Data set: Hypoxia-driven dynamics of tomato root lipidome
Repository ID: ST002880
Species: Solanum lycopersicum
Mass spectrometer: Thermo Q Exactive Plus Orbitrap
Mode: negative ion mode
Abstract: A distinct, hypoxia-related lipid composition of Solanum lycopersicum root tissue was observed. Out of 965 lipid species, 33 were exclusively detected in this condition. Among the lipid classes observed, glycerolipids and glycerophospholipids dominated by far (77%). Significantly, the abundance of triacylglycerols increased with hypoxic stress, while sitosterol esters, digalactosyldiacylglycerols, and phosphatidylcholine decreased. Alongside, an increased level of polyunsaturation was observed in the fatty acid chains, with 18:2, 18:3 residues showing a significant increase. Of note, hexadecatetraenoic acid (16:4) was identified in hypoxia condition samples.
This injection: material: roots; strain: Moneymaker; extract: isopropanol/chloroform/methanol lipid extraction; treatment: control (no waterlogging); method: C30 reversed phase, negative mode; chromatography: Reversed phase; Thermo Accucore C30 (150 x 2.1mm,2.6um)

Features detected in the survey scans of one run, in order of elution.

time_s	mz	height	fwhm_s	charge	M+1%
612	839.4987	2.6e5	10	1	59
612	689.3301	1.0e5	18	-	-
613	643.3404	1.1e5	11	1	35
613	717.4312	9.3e4	10	1	64
613	971.4598	8.8e4	6	1	37
615	529.3471	7.1e5	16	1	35
615	817.4878	2.3e5	10	1	50
615	697.4903	2.0e5	18	1	46
617	575.3529	1.2e5	16	1	37
620	130.9277	3.7e5	8	-	-
620	109.0664	1.7e5	16	-	-
620	109.1779	9.3e4	13	-	-
620	669.4467	7.4e4	10	1	55
621	134.8934	4.2e5	6	-	-
623	116.9690	7.6e4	43	-	-
623	623.4441	7.5e4	10	-	-
625	130.9277	4.4e5	24	-	-
625	136.8904	2.9e5	50	-	-
625	134.9206	2.8e5	27	-	-
625	219.8782	2.8e5	27	-	-
625	224.8799	2.0e5	22	-	-
625	115.9150	1.9e5	46	-	-
625	221.8784	1.7e5	27	-	-
625	157.9000	1.5e5	51	-	-
625	160.8916	1.1e5	56	-	-
625	465.3739	9.9e4	11	1	36
626	550.3881	2.8e5	10	1	33
626	190.8876	1.8e5	50	-	-
626	115.8793	1.6e5	11	-	-
626	188.8869	1.4e5	27	-	-
626	333.8560	1.2e5	48	-	-
626	135.8936	1.1e5	48	-	-
626	144.8651	9.2e4	38	-	-
626	116.8857	9.0e4	46	-	-
628	621.4375	6.2e5	14	1	43
628	218.8775	1.6e5	24	-	-
628	806.4973	1.2e5	10	1	42
629	557.3780	2.1e5	18	1	42
629	162.8924	1.4e5	56	-	-
629	158.9810	1.3e5	34	-	-
629	545.3220	8.6e4	13	-	-
631	163.0325	6.0e5	16	1	11
631	548.3552	3.7e5	11	1	25
631	791.4956	3.4e5	16	1	53
631	645.2828	1.8e5	13	1	40
631	163.0282	1.6e5	13	-	-
631	594.3629	1.3e5	8	-	-
631	116.9237	1.3e5	24	-	-
631	707.5261	1.1e5	8	1	44
633	574.4512	8.4e4	14	-	-
633	703.3456	7.9e4	29	1	53
634	159.0391	1.3e5	18	-	-
636	481.3690	4.0e5	14	1	29
636	117.9237	2.3e5	40	-	-
636	810.5295	1.7e5	13	1	55
636	627.3999	1.2e5	14	-	-
636	159.8928	1.1e5	54	-	-
637	176.9124	1.1e5	30	-	-
637	607.3945	7.7e4	13	1	60
639	789.5162	1.3e5	10	1	74
640	485.0417	2.8e5	53	1	35
640	144.9789	8.7e4	27	-	-
640	144.9271	8.1e4	53	-	-
640	116.9306	7.7e4	51	-	-
640	335.8563	7.6e4	48	-	-
642	772.5137	5.1e5	8	1	37
642	198.8638	1.1e5	38	-	-
642	643.1787	1.1e5	38	-	-
642	440.0550	1.1e5	40	-	-
644	729.4721	1.9e5	10	1	41
644	128.9273	1.6e5	54	-	-
644	805.4871	1.5e5	6	-	-
644	257.9083	8.7e4	35	-	-
645	767.4870	8.0e5	8	1	48
645	160.9174	3.1e5	51	-	-
645	543.3628	2.4e5	16	1	32
645	583.3940	1.8e5	22	1	44
645	213.9102	1.7e5	48	-	-
645	112.9809	1.3e5	26	-	-
645	158.9688	1.2e5	8	-	-
645	338.8577	9.2e4	27	-	-
647	148.9177	2.0e5	904	-	-
647	336.8557	1.6e5	50	-	-
647	115.9159	1.4e5	16	-	-
647	144.9586	9.9e4	54	-	-
647	671.3915	9.2e4	16	1	51
647	633.4097	9.1e4	13	1	50
649	557.4000	3.8e5	16	1	36
649	341.8575	1.4e5	45	-	-
649	112.9447	1.3e5	24	-	-
649	529.3685	7.9e4	14	-	-
649	603.2936	7.7e4	13	-	-
650	100.9245	6.2e5	14	-	-
650	443.3103	6.2e5	14	1	34
650	131.9144	3.6e5	42	1	10
650	138.0185	2.4e5	154	-	-
650	118.9351	2.0e5	54	-	-
650	101.9227	1.8e5	54	-	-
650	226.9781	1.7e5	30	-	-
650	119.9230	1.2e5	50	-	-
650	115.9405	1.1e5	54	-	-
650	160.9345	1.1e5	40	-	-
650	489.3159	8.3e4	13	-	-
652	778.5031	2.7e5	16	1	47
652	201.8584	2.7e5	48	-	-
652	260.8991	1.2e5	48	-	-
652	417.8761	1.2e5	34	-	-
652	618.4777	1.1e5	19	-	-
652	144.9163	1.1e5	29	-	-
652	210.9159	9.1e4	53	-	-
653	199.8504	4.7e5	38	-	-
653	735.4936	2.4e5	14	1	41
653	112.9802	1.6e5	43	-	-
653	334.8548	1.2e5	48	-	-
653	304.8987	1.1e5	34	-	-
653	824.5441	1.0e5	19	1	67
655	439.0517	5.1e5	42	-	-
655	113.9876	4.6e5	52	-	-
655	115.8781	1.5e5	24	-	-
655	158.9816	1.5e5	22	-	-
655	158.9079	1.1e5	34	-	-
655	134.9264	1.0e5	51	-	-
655	202.8568	7.6e4	32	-	-
657	113.0231	1.9e5	19	-	-
657	144.9283	1.1e5	53	-	-
658	115.9594	1.7e5	22	1	15
658	158.9691	1.3e5	22	-	-
658	200.8508	1.2e5	37	-	-
658	116.9315	1.2e5	56	-	-
658	116.9680	8.8e4	42	-	-
660	134.9206	3.2e5	18	-	-
660	722.4771	3.2e5	14	1	40
660	920.5956	2.3e5	20	-	-
660	752.5237	1.6e5	13	1	55
660	116.9237	1.3e5	19	-	-
660	781.4986	8.5e4	18	-	-
660	144.9798	8.5e4	30	-	-
661	303.8986	4.3e5	38	-	-
661	118.9255	4.2e5	14	-	-
661	118.9314	1.5e5	46	-	-
661	677.5000	7.5e4	10	-	-
663	160.9728	6.8e5	45	-	-
663	100.9245	5.5e5	14	-	-
663	256.9064	2.4e5	38	-	-
663	145.9256	1.8e5	54	-	-
663	793.5117	1.8e5	14	1	46
663	158.9679	1.5e5	45	-	-
663	101.9400	1.4e5	11	-	-
663	160.9901	1.3e5	51	-	-
663	717.4720	1.2e5	18	1	57
663	159.0406	1.2e5	22	-	-
665	101.9323	8.3e5	32	-	-
665	815.4987	5.1e5	20	1	46
665	259.9007	4.4e5	50	-	-
665	117.9237	2.4e5	14	-	-
665	957.5797	1.8e5	18	1	69
665	115.9155	1.7e5	16	-	-
665	115.9228	1.5e5	53	-	-
665	330.8570	1.3e5	32	-	-
666	130.9277	4.7e5	24	-	-
666	744.5275	1.9e5	19	1	48
666	456.2187	1.9e5	11	1	36
666	841.5138	1.8e5	10	1	46
666	115.9606	1.6e5	48	-	-
666	115.9160	1.4e5	8	-	-
666	116.8870	8.0e4	56	-	-
666	144.8667	7.8e4	51	-	-
668	684.4614	3.5e5	16	1	43
668	526.4478	1.4e5	14	1	55
668	652.4564	1.2e5	15	-	-
668	158.9102	1.2e5	53	-	-
668	411.2209	1.2e5	11	-	-
668	144.9172	9.3e4	26	-	-
668	640.4259	8.9e4	6	1	47
668	715.4733	8.4e4	23	1	61
669	819.5027	2.0e5	8	1	60
669	776.5536	1.9e5	24	1	49
669	921.5988	1.4e5	20	-	-
669	112.9461	1.2e5	44	-	-
671	146.9223	3.3e5	73	-	-
675	147.9200	1.8e5	8	-	-
677	710.4769	1.5e5	22	-	-
681	529.3471	7.9e4	8	1	31
683	764.5238	1.0e5	8	-	-
683	973.4747	9.6e4	17	1	82
685	165.0398	9.5e4	10	-	-
686	239.0594	3.3e5	8	-	-
687	313.0784	1.6e5	7	-	-
687	223.0279	9.1e4	9	-	-
688	557.3783	1.9e5	13	1	44
688	887.5140	1.7e5	16	1	51
688	571.3946	1.4e5	14	-	-
689	481.3688	7.0e5	9	1	35
689	983.5950	7.0e5	7	1	62
689	933.5038	1.9e5	6	1	58
689	112.9444	9.3e4	7	-	-
691	789.5147	1.4e5	7	1	58
693	100.9245	4.9e5	8	-	-
693	113.0232	1.7e5	16	-	-
693	798.5294	1.5e5	8	-	-
693	115.9150	1.5e5	14	-	-
693	158.9664	8.7e4	17	-	-
693	176.9123	7.4e4	10	-	-
694	200.8583	7.0e5	8	-	-
694	117.9177	6.6e5	11	-	-
694	564.4036	6.5e5	8	1	32
694	439.0518	3.6e5	10	1	18
694	222.8778	2.9e5	60	-	-
694	199.8504	2.8e5	11	-	-
694	259.9006	2.8e5	11	-	-
694	303.8985	2.8e5	11	1	27
694	134.9206	2.5e5	14	-	-
694	219.8782	1.8e5	60	-	-
694	201.8584	1.5e5	11	-	-
694	224.8799	1.5e5	12	-	-
694	218.8775	1.4e5	19	-	-
694	190.8876	1.4e5	17	-	-
694	115.9599	1.4e5	10	-	-
694	336.8555	1.4e5	10	-	-
694	701.4210	1.2e5	15	1	48
694	160.8916	1.1e5	11	-	-
694	334.8549	1.0e5	8	-	-
694	342.8550	9.8e4	10	-	-
694	226.9781	9.7e4	10	-	-
694	333.8560	9.4e4	8	-	-
694	341.8573	8.7e4	14	-	-
694	144.9163	8.5e4	18	-	-
694	260.8992	8.2e4	11	-	-
694	198.8638	8.0e4	10	-	-
694	643.1788	7.6e4	13	-	-
696	118.9229	7.1e5	13	-	-
696	739.5144	6.1e5	8	1	22
696	142.9278	6.0e5	20	-	-
696	897.4917	5.4e5	8	1	66
696	851.5015	3.7e5	10	1	56
696	130.9277	3.3e5	20	-	-
696	812.5453	2.8e5	19	1	56
696	147.9201	2.3e5	64	-	-
696	703.3459	2.2e5	11	1	60
696	220.8771	2.2e5	17	-	-
696	485.0416	1.6e5	13	1	33
696	756.4824	1.4e5	10	1	58
696	256.9063	1.4e5	10	-	-
696	112.9800	1.4e5	18	-	-
696	115.9228	1.1e5	19	-	-
696	144.9282	9.6e4	11	-	-
696	188.8869	9.4e4	59	-	-
696	116.9315	8.7e4	19	-	-
696	116.9237	8.4e4	13	-	-
698	657.3560	1.6e5	11	1	41
698	615.3841	1.4e5	13	1	41
698	729.3613	1.4e5	11	1	58
698	112.9809	1.3e5	13	-	-
698	158.9813	1.3e5	17	-	-
698	112.9457	1.1e5	27	-	-
698	595.3938	9.8e4	13	-	-
698	683.3710	8.5e4	14	1	37
699	589.3683	3.5e5	11	1	35
699	819.4999	2.1e5	8	1	50
699	765.5167	9.1e4	20	-	-
702	597.4098	7.6e5	14	1	39
702	739.5022	4.5e5	14	-	-
702	146.9223	3.3e5	26	-	-
702	643.4155	2.1e5	11	1	38
706	113.9249	6.3e5	8	-	-
706	369.3375	1.7e5	16	1	26
706	791.5319	1.5e5	10	1	48
706	621.4100	8.3e4	21	1	56
709	698.4771	5.5e5	18	1	43
709	885.4221	1.0e5	18	1	78
710	571.3942	4.7e5	14	1	37
710	617.3992	1.2e5	10	1	52
710	836.4178	1.2e5	16	1	51
713	769.5025	4.1e5	11	1	55
713	731.4873	2.2e5	22	1	35
713	843.4125	9.7e4	16	1	44
715	774.5295	5.3e5	16	1	51
715	829.5130	1.3e5	8	1	48
717	740.4873	6.0e5	10	1	51
717	216.8792	1.8e5	59	-	-
717	793.5116	8.2e4	8	-	-
718	571.3188	2.2e5	11	1	42
718	162.0246	1.0e5	51	-	-
720	160.9728	7.4e5	11	-	-
720	617.3088	3.5e5	10	1	50
721	780.5188	3.4e5	14	1	61
721	158.9686	1.4e5	14	-	-
721	158.9084	1.4e5	21	-	-
721	825.5468	9.1e4	18	-	-
723	838.5608	6.8e5	13	1	45
723	114.9327	6.4e5	13	-	-
723	340.2364	2.5e5	60	-	-
723	485.0417	2.2e5	30	-	-
723	754.5037	2.1e5	6	1	27
723	158.9814	1.7e5	32	-	-
725	585.4097	2.7e5	14	1	36
725	725.4364	2.0e5	13	1	49
725	871.5539	1.8e5	8	-	-
725	115.9146	1.4e5	10	-	-
725	115.9596	1.4e5	18	-	-
725	179.0277	1.3e5	50	-	-
725	445.4052	8.6e4	13	1	48
725	339.0381	8.4e4	32	-	-
725	116.9687	8.1e4	34	-	-
726	383.2593	2.7e5	38	1	35
726	102.9306	1.9e5	32	-	-
726	158.9799	1.3e5	22	-	-
726	115.8778	1.2e5	16	-	-
726	758.6141	1.0e5	14	-	-
726	935.6338	9.7e4	11	1	80
726	815.4603	9.1e4	16	1	76
726	771.4416	8.8e4	10	1	73
728	101.9323	7.5e5	22	-	-
728	826.5296	7.1e5	16	1	45
728	858.4678	2.2e5	18	1	61
728	158.9672	1.8e5	21	-	-
728	158.9679	1.7e5	22	-	-
728	889.6281	1.6e5	13	1	74
728	748.5140	1.5e5	11	1	47
728	159.0391	1.5e5	18	-	-
728	870.5260	1.4e5	16	-	-
728	653.5002	8.9e4	18	-	-
729	117.9238	2.1e5	34	-	-
729	146.9379	8.9e4	35	-	-
731	144.9587	8.7e4	32	-	-
731	583.3941	7.7e4	18	1	57
731	294.1794	7.6e4	16	-	-
733	134.9206	2.3e5	19	-	-
733	115.9236	1.7e5	27	-	-
733	146.9266	1.6e5	32	-	-
733	115.8790	1.5e5	19	-	-
733	158.9099	1.3e5	27	-	-
733	221.8784	1.3e5	35	-	-
733	187.8881	9.4e4	34	-	-
733	116.8860	8.4e4	19	-	-
734	439.0517	3.8e5	29	1	20
734	724.4928	3.3e5	10	1	55
734	131.9144	3.2e5	32	1	14
734	101.9227	1.7e5	30	-	-
734	173.9254	1.6e5	36	-	-
734	128.9273	1.4e5	37	-	-
734	112.9452	1.3e5	22	-	-
734	643.1785	1.0e5	18	1	55
734	148.9379	9.8e4	48	-	-
736	114.9327	7.5e5	19	-	-
736	130.9278	4.2e5	21	-	-
736	160.9174	2.6e5	30	-	-
736	119.9230	1.1e5	16	-	-
736	176.9124	1.0e5	8	-	-
737	256.9064	2.4e5	11	-	-
737	118.9351	1.9e5	32	-	-
737	115.9152	1.7e5	19	-	-
737	795.5277	1.7e5	13	-	-
737	213.9102	1.6e5	13	-	-
737	112.9801	1.4e5	22	-	-
737	101.9400	1.3e5	30	-	-
737	743.4873	1.2e5	17	-	-
737	341.8575	1.2e5	16	-	-
737	330.8571	1.0e5	13	-	-
737	115.9405	9.3e4	32	-	-
737	160.9345	9.1e4	14	-	-
737	135.8936	8.8e4	13	-	-
737	257.9082	8.6e4	13	-	-
737	184.8890	8.6e4	61	-	-
737	116.9229	8.4e4	34	-	-
739	199.8504	4.0e5	13	1	24
739	145.9257	1.8e5	32	-	-
739	118.9314	1.4e5	30	-	-
739	333.8560	1.2e5	13	-	-
739	134.9265	1.1e5	32	-	-
739	112.9892	1.0e5	18	-	-
739	144.9166	9.9e4	27	-	-
739	334.8548	9.6e4	16	-	-
739	180.9727	9.4e4	16	-	-
739	770.4977	7.6e4	10	1	70
741	142.9279	7.4e5	16	-	-
741	189.9204	7.0e5	32	-	-
741	100.9246	5.8e5	8	-	-
741	259.9007	4.4e5	13	-	-
741	303.8986	4.2e5	13	1	19
741	557.3782	3.8e5	21	1	39
741	201.8584	2.6e5	14	-	-
741	136.8905	2.1e5	16	-	-
741	113.0232	2.0e5	13	-	-
741	226.9781	1.7e5	14	-	-
741	115.9606	1.6e5	13	-	-
741	115.9229	1.5e5	32	-	-
741	162.8924	1.4e5	34	-	-
741	260.8990	1.4e5	11	-	-
741	693.3952	1.3e5	16	-	-
741	159.0408	1.2e5	13	-	-
741	342.8551	1.2e5	18	-	-
741	160.9900	1.2e5	32	-	-
741	198.8638	1.2e5	13	-	-
741	157.9000	1.1e5	18	-	-
741	417.8758	1.0e5	11	-	-
741	182.9879	1.0e5	34	-	-
741	673.4049	9.7e4	16	1	61
741	728.4801	9.1e4	14	1	51
741	717.3617	9.0e4	18	1	64
